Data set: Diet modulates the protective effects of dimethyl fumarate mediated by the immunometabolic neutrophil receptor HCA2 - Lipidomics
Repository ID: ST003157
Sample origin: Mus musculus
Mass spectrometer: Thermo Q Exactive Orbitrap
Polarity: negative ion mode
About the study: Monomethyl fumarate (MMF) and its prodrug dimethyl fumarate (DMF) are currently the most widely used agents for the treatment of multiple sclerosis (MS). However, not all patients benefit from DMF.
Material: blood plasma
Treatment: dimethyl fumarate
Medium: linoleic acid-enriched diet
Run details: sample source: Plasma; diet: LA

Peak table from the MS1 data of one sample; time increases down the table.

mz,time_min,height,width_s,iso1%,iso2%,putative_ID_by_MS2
616.498,9.17,1.2e6,15,-,-,
343.995,9.17,1.1e6,18,-,-,
738.509,9.24,9.3e7,15,45,-,PE 36:4; C41H74NO8P [M-H]-
768.556,9.24,2.4e7,19,-,-,C43H80NO8P [M-H]-
822.529,9.24,1.1e7,15,49,16,
1612.145,9.24,9.5e6,30,76,38,
2370.703,9.24,3.5e6,22,76,37,
806.533,9.24,3.0e6,26,57,21,
1654.124,9.24,2.6e6,19,86,44,
806.495,9.24,2.5e6,11,39,-,
1496.068,9.24,1.7e6,11,100,-,
828.495,9.24,1.3e6,19,-,-,
2395.712,9.24,1.2e6,15,93,74,
554.515,9.30,3.1e6,11,40,-,
600.521,9.30,2.4e6,11,-,-,
814.561,9.30,1.8e6,15,57,-,C44H81NO10P-
1522.084,9.30,1.7e6,19,-,-,
1680.140,9.30,1.6e6,19,96,50,
876.577,9.30,1.1e6,19,-,-,
764.524,9.36,2.2e7,19,49,-,
835.535,9.36,2.2e7,15,47,14,PI 34:1; C43H81O13P [M-H]-
864.576,9.36,1.4e6,26,-,-,
832.512,9.36,1.2e6,15,55,-,C44H76NNaO10P-
1548.100,9.36,1.1e6,11,86,-,
780.520,9.42,3.5e6,14,46,15,
761.583,9.42,1.3e6,14,-,-,
861.550,9.48,5.4e6,18,54,-,PI 36:2; C45H83O13P [M-H]-
1476.857,9.48,4.1e6,14,79,41,
1550.208,9.48,3.5e6,11,-,-,
865.590,9.48,2.9e6,14,76,-,
1552.215,9.48,1.6e6,11,-,-,
852.577,9.53,1.1e8,18,52,-,PC 38:5; C46H82NO8P [M+HCOO]-
797.605,9.53,1.1e8,15,47,12,
737.584,9.53,1.6e7,15,46,11,
796.599,9.53,6.5e6,15,-,-,
1636.151,9.53,6.2e6,18,105,-,
1581.180,9.53,5.9e6,15,89,51,
714.509,9.53,5.7e6,15,45,12,PE 34:2; C39H74NO8P [M-H]-
1605.180,9.53,4.7e6,15,93,-,
836.581,9.53,3.8e6,18,56,20,
920.564,9.53,2.6e6,18,54,-,C48H84NNaO12P-
1660.152,9.53,2.4e6,15,93,110,
2445.722,9.53,1.4e6,15,103,66,
811.620,9.53,1.1e6,15,-,-,
885.551,9.59,4.5e8,18,52,16,PI 38:4; C47H83O13P [M-H]-
828.577,9.59,1.9e8,22,51,14,
1669.126,9.59,1.7e7,15,106,60,
1772.104,9.59,1.1e7,11,101,65,
769.559,9.59,1.1e7,18,22,4,
790.561,9.59,9.4e6,18,46,108,
1693.126,9.59,8.2e6,15,111,74,
1613.154,9.59,6.6e6,18,46,-,
2452.690,9.59,2.0e6,15,104,87,
862.597,9.59,1.7e6,18,53,-,C49H85NO9P-
2476.693,9.59,1.6e6,15,135,-,
730.540,9.59,1.6e6,18,43,11,
2555.669,9.59,1.4e6,18,155,-,
1643.110,9.59,1.4e6,15,91,62,
953.538,9.66,6.1e6,22,55,21,
740.524,9.66,3.6e6,18,51,-,PE 36:3; C41H76NO8P [M-H]-
1719.142,9.66,2.0e6,15,110,55,
1794.087,9.66,1.4e6,15,91,47,
1737.113,9.66,1.3e6,22,116,73,
854.591,9.72,5.8e7,26,49,14,
878.593,9.72,2.3e7,18,58,18,PC 40:6; C48H84NO8P [M+HCOO]-
746.514,9.72,8.2e6,15,55,-,
794.570,9.72,4.3e6,26,49,-,
810.567,9.72,4.0e6,15,46,-,
736.551,9.72,1.6e6,14,42,-,C39H79NO9P-
772.530,9.79,2.4e6,14,50,-,
1706.150,9.79,1.1e6,33,81,-,
861.551,9.84,1.9e7,18,51,16,
840.577,9.84,8.3e6,14,55,-,PC 37:4; C45H82NO8P [M+HCOO]-
851.630,9.84,2.7e6,14,49,15,
922.580,9.84,2.4e6,46,50,16,
929.539,9.90,1.4e6,14,52,-,C46H83NaO15P-
810.530,9.90,1.1e6,14,62,-,
709.553,9.96,6.7e6,14,43,11,
762.567,9.96,1.2e6,36,48,-,
764.525,10.02,5.4e6,13,48,19,PE 38:5; C43H76NO8P [M-H]-
848.546,10.02,1.2e6,13,55,-,
812.583,10.07,2.5e7,17,51,15,
873.551,10.07,3.1e6,17,52,17,PI 37:3; C46H83O13P [M-H]-
752.561,10.07,3.1e6,17,50,11,
880.569,10.07,1.7e6,13,52,-,
884.564,10.07,1.3e6,17,-,-,
786.567,10.07,1.2e6,17,49,-,
816.578,10.12,2.1e7,14,49,-,PC 35:2; C43H82NO8P [M+HCOO]-
838.597,10.12,2.1e7,18,54,14,
756.556,10.12,2.5e6,14,46,13,C42H80NO8P [M-H]-
790.539,10.12,1.5e6,14,47,-,C45H78NO8P [M-H]-
1596.158,10.12,1.4e6,18,99,57,
906.584,10.12,1.2e6,14,59,-,C48H86NNaO11P-
806.536,10.12,1.1e6,14,49,-,
828.578,10.19,1.7e8,19,50,-,
768.556,10.19,2.0e7,19,47,13,C43H80NO8P [M-H]-
473.400,10.19,2.0e7,12,33,-,
722.514,10.19,1.3e7,15,46,-,C41H74NO7P [M-H]-
1612.152,10.19,9.0e6,19,99,-,
896.564,10.19,7.8e6,15,49,16,
